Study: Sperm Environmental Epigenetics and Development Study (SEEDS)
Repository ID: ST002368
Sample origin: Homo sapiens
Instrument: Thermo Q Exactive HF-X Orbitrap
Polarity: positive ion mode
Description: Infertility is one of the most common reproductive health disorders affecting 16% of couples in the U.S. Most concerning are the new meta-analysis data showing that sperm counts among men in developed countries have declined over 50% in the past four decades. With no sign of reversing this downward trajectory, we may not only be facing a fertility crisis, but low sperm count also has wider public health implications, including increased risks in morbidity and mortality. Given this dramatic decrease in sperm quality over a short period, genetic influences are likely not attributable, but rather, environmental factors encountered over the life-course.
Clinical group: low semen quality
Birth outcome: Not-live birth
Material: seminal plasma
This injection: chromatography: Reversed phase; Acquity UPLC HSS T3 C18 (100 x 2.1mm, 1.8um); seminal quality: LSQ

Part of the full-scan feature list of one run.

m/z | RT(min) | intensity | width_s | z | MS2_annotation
335.2214 | 9.03 | 7.3e7 | 6 | 1 |
452.3005 | 9.03 | 3.2e7 | 4 | 1 | C25H42NO6+
139.0730 | 9.08 | 2.6e7 | 10 | - |
450.2850 | 9.10 | 4.6e7 | 5 | 1 | C25H40NO6+
490.2913 | 9.15 | 7.6e7 | 4 | 1 | C26H40N3O6+
247.1728 | 9.15 | 4.0e7 | 4 | 2 |
463.3166 | 9.18 | 8.8e7 | 6 | - | C26H43N2O5+
149.0122 | 9.18 | 5.4e7 | 9 | - |
356.2178 | 9.18 | 3.1e7 | 4 | - | C17H30N3O5+
378.1998 | 9.18 | 2.7e7 | 4 | - |
371.1828 | 9.20 | 8.9e7 | 6 | 1 |
349.2008 | 9.20 | 3.4e7 | 6 | - | C20H29O5+
456.2414 | 9.23 | 2.8e7 | 4 | - |
395.2403 | 9.25 | 1.4e8 | 6 | 1 |
319.2266 | 9.25 | 8.9e7 | 6 | 1 |
301.2160 | 9.25 | 6.1e7 | 6 | - |
355.2477 | 9.25 | 5.8e7 | 6 | 1 | C20H35O5+
337.2371 | 9.25 | 4.8e7 | 6 | - |
227.1253 | 9.25 | 2.6e7 | 4 | 1 |
149.0122 | 9.32 | 5.3e7 | 9 | - |
465.3323 | 9.32 | 4.4e7 | 6 | - | C26H45N2O5+
490.2912 | 9.40 | 6.4e7 | 6 | 1 | C26H40N3O6+
371.1826 | 9.50 | 8.9e7 | 9 | 1 |
349.2007 | 9.50 | 3.8e7 | 9 | 1 | C20H29O5+
331.1901 | 9.50 | 2.7e7 | 10 | 1 | C20H27O4+
391.2088 | 9.54 | 3.8e8 | 5 | 1 |
351.2162 | 9.54 | 2.1e8 | 4 | 1 |
333.2057 | 9.54 | 1.7e8 | 4 | 1 |
315.1952 | 9.54 | 1.6e8 | 4 | 1 | C20H27O3+
297.1846 | 9.54 | 6.6e7 | 4 | 1 |
393.2245 | 9.59 | 7.1e7 | 4 | 1 |
371.1827 | 9.63 | 6.7e7 | 6 | 1 |
378.2636 | 9.63 | 3.3e7 | 6 | 1 | C22H36NO4+
149.0122 | 9.66 | 6.0e7 | 17 | - |
164.9845 | 9.66 | 5.0e7 | 182 | - |
116.9859 | 9.66 | 4.1e7 | 47 | - |
421.2219 | 9.71 | 3.0e7 | 6 | 1 |
393.2243 | 9.76 | 3.8e8 | 4 | 1 |
317.2108 | 9.76 | 2.2e8 | 4 | 1 |
299.2002 | 9.76 | 1.3e8 | 4 | 1 | C20H27O2+
380.2792 | 9.76 | 5.5e7 | 5 | 1 | C22H38NO4+
353.2318 | 9.78 | 1.6e8 | 4 | 1 | C20H33O5+
335.2212 | 9.78 | 9.6e7 | 4 | 1 |
273.1846 | 9.78 | 3.3e7 | 4 | - | C18H25O2+
464.3005 | 9.80 | 8.4e7 | 5 | 1 | C26H42NO6+
466.3161 | 9.80 | 5.3e7 | 4 | 1 | C26H44NO6+
373.1983 | 9.92 | 9.0e7 | 7 | 1 |
464.3006 | 9.92 | 8.0e7 | 6 | 1 |
351.2164 | 9.92 | 2.8e7 | 10 | 1 | C20H31O5+
315.1953 | 9.92 | 2.8e7 | 10 | 1 | C20H27O3+
393.2244 | 9.94 | 2.9e8 | 4 | 1 |
317.2109 | 9.94 | 1.7e8 | 4 | 1 |
353.2319 | 9.94 | 1.5e8 | 4 | 1 | C20H33O5+
335.2213 | 9.94 | 1.5e8 | 4 | 1 |
299.2003 | 9.94 | 7.3e7 | 4 | 1 | C20H27O2+
500.3006 | 9.94 | 5.3e7 | 4 | 1 | C29H42NO6+
395.2402 | 10.01 | 1.3e8 | 5 | - |
319.2265 | 10.01 | 7.6e7 | 5 | - |
301.2160 | 10.01 | 5.3e7 | 5 | - |
490.2911 | 10.01 | 3.6e7 | 5 | - | C26H40N3O6+
247.1691 | 10.08 | 8.2e7 | 6 | - | C16H23O2+
498.2849 | 10.08 | 6.9e7 | 6 | 1 | C29H40NO6+
323.1826 | 10.08 | 6.0e7 | 6 | - |
333.2056 | 10.08 | 4.3e7 | 7 | 1 |
265.1795 | 10.08 | 2.8e7 | 6 | - |
393.2244 | 10.13 | 3.1e7 | 10 | 1 | C20H34NaO6+
149.0122 | 10.15 | 6.5e7 | 10 | - |
116.9859 | 10.17 | 4.1e7 | 6 | - |
149.0122 | 10.22 | 6.8e7 | 8 | - |
373.1983 | 10.40 | 6.4e8 | 6 | 1 |
333.2057 | 10.40 | 6.3e8 | 6 | 1 |
315.1953 | 10.40 | 4.0e8 | 6 | 1 | C20H27O3+
297.1847 | 10.40 | 5.5e7 | 6 | 1 |
351.2163 | 10.40 | 5.0e7 | 6 | 1 | C20H31O5+
389.1633 | 10.40 | 3.3e7 | 6 | 1 |
149.0122 | 10.47 | 7.7e7 | 11 | - |
116.9860 | 10.62 | 3.7e7 | 12 | - |
375.2140 | 10.65 | 2.1e8 | 6 | 1 |
335.2214 | 10.65 | 1.8e8 | 5 | 1 |
317.2109 | 10.65 | 7.2e7 | 5 | 1 |
299.2004 | 10.65 | 3.2e7 | 5 | 1 | C20H27O2+
373.1984 | 10.67 | 1.1e8 | 7 | 1 |
498.2852 | 10.67 | 6.2e7 | 4 | 1 | C29H40NO6+
500.3008 | 10.67 | 5.5e7 | 4 | 1 |
149.0123 | 10.70 | 7.1e7 | 9 | - |
139.0730 | 10.75 | 4.5e7 | 8 | - |
116.9860 | 10.93 | 4.7e7 | 9 | - |
149.0122 | 10.95 | 7.9e7 | 16 | - |
139.0730 | 10.95 | 5.0e7 | 16 | - |
149.0123 | 11.03 | 7.9e7 | 14 | - |
116.9860 | 11.03 | 5.0e7 | 11 | - |
375.2141 | 11.06 | 6.0e7 | 6 | 1 |
351.2140 | 11.29 | 5.9e7 | 5 | 1 |
139.0730 | 11.29 | 4.4e7 | 12 | - |
149.0122 | 11.34 | 8.1e7 | 7 | - |
349.1983 | 11.39 | 1.8e8 | 4 | 1 |
273.1847 | 11.39 | 8.8e7 | 4 | 1 |
291.1953 | 11.39 | 5.5e7 | 4 | 1 |
309.2058 | 11.39 | 4.7e7 | 4 | 1 |
139.0730 | 11.49 | 5.6e7 | 15 | - |
